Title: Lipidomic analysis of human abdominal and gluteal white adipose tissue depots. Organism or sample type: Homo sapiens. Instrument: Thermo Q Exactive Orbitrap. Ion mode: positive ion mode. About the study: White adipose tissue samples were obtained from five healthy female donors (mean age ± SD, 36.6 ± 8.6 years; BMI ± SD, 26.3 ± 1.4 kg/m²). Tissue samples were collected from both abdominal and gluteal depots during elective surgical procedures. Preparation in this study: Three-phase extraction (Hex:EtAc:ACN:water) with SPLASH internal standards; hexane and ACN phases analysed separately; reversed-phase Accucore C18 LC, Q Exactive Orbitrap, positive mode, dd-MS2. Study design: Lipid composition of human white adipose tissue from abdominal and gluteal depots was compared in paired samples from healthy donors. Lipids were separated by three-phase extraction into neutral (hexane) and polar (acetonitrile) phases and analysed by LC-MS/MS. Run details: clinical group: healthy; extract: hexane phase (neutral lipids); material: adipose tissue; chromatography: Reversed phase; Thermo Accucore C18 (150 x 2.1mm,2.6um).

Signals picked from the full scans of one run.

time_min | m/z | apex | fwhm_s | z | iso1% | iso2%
27.18 | 929.838 | 1.1e5 | 66 | - | - | -
27.18 | 257.100 | 1.1e5 | 419 | - | - | -
27.18 | 263.165 | 9.8e4 | 96 | - | - | -
27.18 | 908.859 | 9.7e4 | 45 | - | - | -
27.18 | 518.371 | 9.4e4 | 27 | - | - | -
27.18 | 363.173 | 9.4e4 | 173 | - | - | -
27.18 | 337.217 | 9.3e4 | 165 | - | - | -
27.18 | 782.723 | 8.7e4 | 21 | - | - | -
27.22 | 418.245 | 1.5e6 | 643 | - | - | -
27.22 | 548.506 | 9.2e5 | 427 | 1 | 40 | -
27.22 | 447.348 | 3.4e5 | 517 | - | - | -
27.22 | 839.837 | 2.7e5 | 13 | 1 | 54 | -
27.22 | 411.173 | 1.8e5 | 519 | - | - | -
27.22 | 388.343 | 1.7e5 | 525 | - | - | -
27.22 | 545.462 | 1.6e5 | 525 | - | - | -
27.22 | 287.223 | 1.4e5 | 444 | - | - | -
27.22 | 838.787 | 1.1e5 | 117 | - | - | -
27.22 | 738.663 | 1.1e5 | 190 | - | - | -
27.22 | 801.697 | 1.0e5 | 166 | - | - | -
27.22 | 924.753 | 7.9e4 | 24 | - | - | -
27.26 | 251.047 | 8.0e5 | 540 | - | - | -
27.26 | 376.270 | 1.8e5 | 460 | - | - | -
27.26 | 992.960 | 1.8e5 | 16 | 1 | 68 | -
27.26 | 288.956 | 1.3e5 | 349 | - | - | -
27.26 | 592.543 | 1.2e5 | 433 | - | - | -
27.26 | 619.354 | 1.0e5 | 48 | - | - | -
27.35 | 284.296 | 5.2e5 | 588 | - | - | -
27.35 | 1073.024 | 3.7e5 | 13 | 1 | 73 | -
27.35 | 252.998 | 2.2e5 | 519 | - | - | -
27.35 | 433.333 | 2.0e5 | 506 | - | - | -
27.35 | 363.254 | 1.7e5 | 493 | - | - | -
27.35 | 439.383 | 1.6e5 | 490 | - | - | -
27.35 | 416.355 | 1.0e5 | 109 | - | - | -
27.35 | 699.598 | 8.6e4 | 27 | - | - | -
27.35 | 790.694 | 7.6e4 | 21 | - | - | -
27.40 | 331.003 | 5.3e5 | 514 | - | - | -
27.40 | 810.754 | 1.5e5 | 474 | - | - | -
27.40 | 269.248 | 1.5e5 | 511 | - | - | -
27.40 | 291.872 | 9.8e4 | 138 | - | - | -
27.40 | 933.795 | 9.1e4 | 29 | - | - | -
27.40 | 927.822 | 8.9e4 | 24 | - | - | -
27.40 | 475.416 | 8.2e4 | 40 | - | - | -
27.40 | 289.179 | 7.9e4 | 45 | - | - | -
27.40 | 424.204 | 7.6e4 | 13 | - | - | -
27.44 | 700.256 | 1.7e5 | 506 | - | - | -
27.44 | 298.348 | 1.5e5 | 477 | - | - | -
27.49 | 452.323 | 7.9e5 | 648 | - | - | -
27.49 | 452.396 | 3.1e5 | 569 | - | - | -
27.49 | 871.761 | 1.2e5 | 43 | - | - | -
27.49 | 773.276 | 9.1e4 | 24 | - | - | -
27.49 | 767.661 | 9.1e4 | 19 | - | - | -
27.49 | 919.816 | 9.0e4 | 101 | - | - | -
27.53 | 251.001 | 3.2e5 | 506 | - | - | -
27.53 | 1047.008 | 3.0e5 | 11 | 1 | 71 | -
27.53 | 256.264 | 1.8e5 | 561 | - | - | -
27.57 | 330.009 | 1.8e5 | 517 | - | - | -
27.57 | 523.474 | 1.6e5 | 493 | - | - | -
27.57 | 638.311 | 9.2e4 | 40 | - | - | -
27.57 | 269.175 | 8.6e4 | 106 | - | - | -
27.57 | 341.233 | 8.4e4 | 104 | - | - | -
27.62 | 933.869 | 9.1e4 | 16 | - | - | -
27.66 | 604.540 | 1.2e5 | 420 | - | - | -
27.66 | 448.352 | 1.1e5 | 312 | - | - | -
27.66 | 478.180 | 9.3e4 | 258 | - | - | -
27.66 | 615.487 | 9.0e4 | 152 | - | - | -
27.66 | 341.095 | 8.3e4 | 37 | - | - | -
27.71 | 313.144 | 1.5e6 | 519 | - | - | -
27.71 | 272.259 | 6.9e5 | 601 | - | - | -
27.71 | 370.129 | 2.2e5 | 556 | - | - | -
27.71 | 255.233 | 2.1e5 | 577 | - | - | -
27.71 | 267.233 | 1.2e5 | 449 | - | - | -
27.71 | 281.844 | 8.1e4 | 27 | - | - | -
27.75 | 401.219 | 1.4e5 | 485 | - | - | -
27.75 | 359.860 | 1.3e5 | 277 | - | - | -
27.80 | 536.167 | 1.9e5 | 477 | - | - | -
27.80 | 270.280 | 1.8e5 | 406 | - | - | -
27.80 | 274.882 | 1.2e5 | 367 | - | - | -
27.80 | 371.102 | 9.5e4 | 141 | - | - | -
27.80 | 419.816 | 8.1e4 | 37 | - | - | -
27.80 | 266.850 | 8.0e4 | 13 | - | - | -
27.84 | 758.224 | 2.5e5 | 575 | - | - | -
27.84 | 422.328 | 1.7e5 | 365 | - | - | -
27.84 | 256.822 | 8.9e4 | 32 | - | - | -
27.84 | 361.857 | 8.4e4 | 29 | - | - | -
27.84 | 283.841 | 8.2e4 | 13 | - | - | -
27.88 | 556.443 | 3.0e5 | 591 | - | - | -
27.88 | 684.580 | 9.1e4 | 35 | - | - | -
27.88 | 556.495 | 7.8e4 | 27 | - | - | -
27.93 | 369.889 | 2.2e5 | 514 | - | - | -
27.93 | 314.278 | 1.3e5 | 487 | - | - | -
27.93 | 500.396 | 9.8e4 | 301 | - | - | -
27.93 | 390.323 | 9.3e4 | 104 | - | - | -
27.93 | 261.222 | 7.8e4 | 29 | - | - | -
27.97 | 496.422 | 3.0e5 | 591 | - | - | -
27.97 | 279.181 | 1.1e5 | 397 | - | - | -
28.02 | 432.333 | 1.1e5 | 374 | - | - | -
28.02 | 642.534 | 9.3e4 | 115 | - | - | -
28.02 | 325.238 | 8.2e4 | 37 | - | - | -
28.02 | 476.330 | 8.1e4 | 19 | - | - | -
28.06 | 429.845 | 1.1e5 | 245 | - | - | -
28.06 | 924.753 | 9.2e4 | 91 | - | - | -
28.11 | 336.312 | 1.2e5 | 463 | - | - | -
28.11 | 475.311 | 1.2e5 | 365 | - | - | -
28.11 | 869.700 | 1.1e5 | 192 | - | - | -
28.11 | 557.447 | 9.4e4 | 184 | - | - | -
28.15 | 288.254 | 1.2e5 | 485 | - | - | -
28.15 | 356.289 | 9.4e4 | 72 | - | - | -
28.15 | 335.257 | 6.9e4 | 19 | - | - | -
28.20 | 522.387 | 8.6e4 | 53 | - | - | -
28.24 | 275.259 | 2.0e5 | 514 | - | - | -
28.24 | 655.337 | 1.0e5 | 326 | - | - | -
28.24 | 541.452 | 8.2e4 | 45 | - | - | -
28.24 | 446.349 | 8.2e4 | 66 | - | - | -
28.24 | 264.853 | 7.7e4 | 64 | - | - | -
28.28 | 314.148 | 3.3e5 | 519 | - | - | -
28.28 | 291.254 | 2.9e5 | 598 | - | - | -
28.28 | 427.848 | 1.7e5 | 479 | - | - | -
28.28 | 252.051 | 1.3e5 | 398 | - | - | -
28.28 | 319.285 | 1.2e5 | 425 | - | - | -
28.28 | 260.950 | 8.2e4 | 27 | - | - | -
28.33 | 740.678 | 9.2e4 | 45 | - | - | -
28.37 | 858.761 | 7.4e4 | 24 | - | - | -
28.42 | 392.796 | 9.1e4 | 96 | - | - | -
28.46 | 701.256 | 7.4e4 | 24 | - | - | -
28.51 | 424.364 | 4.5e5 | 609 | - | - | -
28.51 | 400.829 | 1.9e5 | 419 | - | - | -
28.51 | 563.823 | 1.2e5 | 430 | - | - | -
28.51 | 333.301 | 1.0e5 | 398 | - | - | -
28.51 | 332.841 | 9.5e4 | 138 | - | - | -
28.51 | 325.293 | 7.3e4 | 27 | - | - | -
28.55 | 312.363 | 6.1e5 | 599 | - | - | -
28.55 | 371.327 | 8.9e4 | 80 | - | - | -
28.55 | 476.330 | 7.3e4 | 19 | - | - | -
28.59 | 687.204 | 8.2e4 | 45 | - | - | -
28.59 | 684.579 | 8.1e4 | 24 | - | - | -
28.59 | 299.148 | 7.6e4 | 21 | - | - | -
28.64 | 267.196 | 7.0e5 | 588 | - | - | -
28.64 | 454.294 | 8.3e4 | 24 | - | - | -
28.64 | 276.879 | 8.0e4 | 32 | - | - | -
28.64 | 486.380 | 7.8e4 | 27 | - | - | -
28.68 | 277.129 | 2.1e5 | 583 | - | - | -
28.68 | 252.189 | 1.4e5 | 482 | - | - | -
28.68 | 916.797 | 1.0e5 | 210 | - | - | -
28.68 | 655.573 | 8.0e4 | 53 | - | - | -
28.73 | 340.294 | 1.1e5 | 133 | - | - | -
28.77 | 495.835 | 1.6e5 | 458 | - | - | -
28.77 | 341.233 | 8.1e4 | 83 | - | - | -
28.77 | 633.808 | 7.5e4 | 24 | - | - | -
28.82 | 337.236 | 1.1e5 | 425 | - | - | -
28.82 | 300.218 | 9.0e4 | 27 | - | - | -
28.86 | 280.163 | 3.1e5 | 517 | - | - | -
28.86 | 531.410 | 7.9e4 | 19 | - | - | -
28.86 | 507.861 | 7.5e4 | 13 | - | - | -
28.91 | 470.813 | 1.7e5 | 395 | - | - | -
28.91 | 513.421 | 1.2e5 | 367 | - | - | -
28.91 | 257.137 | 8.9e4 | 29 | - | - | -
28.91 | 470.334 | 7.9e4 | 16 | - | - | -
28.91 | 341.095 | 7.3e4 | 29 | - | - | -
28.95 | 604.792 | 1.4e5 | 349 | - | - | -
28.95 | 446.349 | 8.5e4 | 69 | - | - | -
28.95 | 565.820 | 8.3e4 | 67 | - | - | -
29.04 | 259.191 | 1.8e5 | 503 | - | - | -
29.04 | 269.175 | 8.7e4 | 67 | - | - | -
29.08 | 420.334 | 8.1e4 | 59 | - | - | -
29.08 | 356.289 | 7.3e4 | 29 | - | - | -
29.13 | 468.816 | 1.6e5 | 370 | - | - | -
29.13 | 655.572 | 8.7e4 | 16 | - | - | -
29.17 | 518.407 | 8.8e4 | 56 | - | - | -
29.17 | 260.950 | 8.6e4 | 43 | - | - | -
29.22 | 402.826 | 1.8e5 | 381 | - | - | -
29.22 | 919.816 | 8.4e4 | 21 | - | - | -
29.22 | 312.226 | 7.6e4 | 27 | - | - | -
29.26 | 453.399 | 9.1e4 | 109 | - | - | -
29.31 | 364.343 | 1.4e5 | 463 | - | - | -
29.31 | 454.294 | 7.8e4 | 27 | - | - | -
29.35 | 857.744 | 2.6e5 | 19 | - | - | -
29.35 | 497.832 | 9.3e4 | 173 | - | - | -
29.35 | 470.334 | 9.1e4 | 32 | - | - | -
29.35 | 373.296 | 7.2e4 | 24 | - | - | -
29.39 | 308.280 | 1.5e5 | 477 | - | - | -
29.39 | 271.190 | 8.9e4 | 149 | - | - | -
29.44 | 507.861 | 8.5e4 | 51 | - | - | -
29.48 | 468.391 | 4.2e5 | 627 | - | - | -
29.53 | 328.012 | 1.8e5 | 498 | - | - | -
29.57 | 265.217 | 1.8e5 | 525 | - | - | -
29.57 | 377.327 | 1.2e5 | 430 | - | - | -
29.57 | 300.218 | 9.5e4 | 96 | - | - | -
29.62 | 684.579 | 8.2e4 | 21 | - | - | -
29.62 | 894.807 | 8.0e4 | 32 | - | - | -
29.66 | 685.438 | 2.7e5 | 455 | - | - | -
29.66 | 647.385 | 1.5e5 | 466 | - | - | -
29.66 | 792.673 | 8.2e4 | 96 | - | - | -
29.66 | 489.877 | 7.7e4 | 19 | - | - | -
29.66 | 832.243 | 7.7e4 | 19 | - | - | -
29.70 | 759.225 | 1.8e5 | 525 | - | - | -
29.70 | 336.239 | 8.6e4 | 58 | - | - | -
29.70 | 614.569 | 8.5e4 | 43 | - | - | -
29.70 | 541.452 | 8.3e4 | 50 | - | - | -
29.70 | 385.179 | 8.1e4 | 58 | - | - | -
29.70 | 390.323 | 8.1e4 | 27 | - | - | -
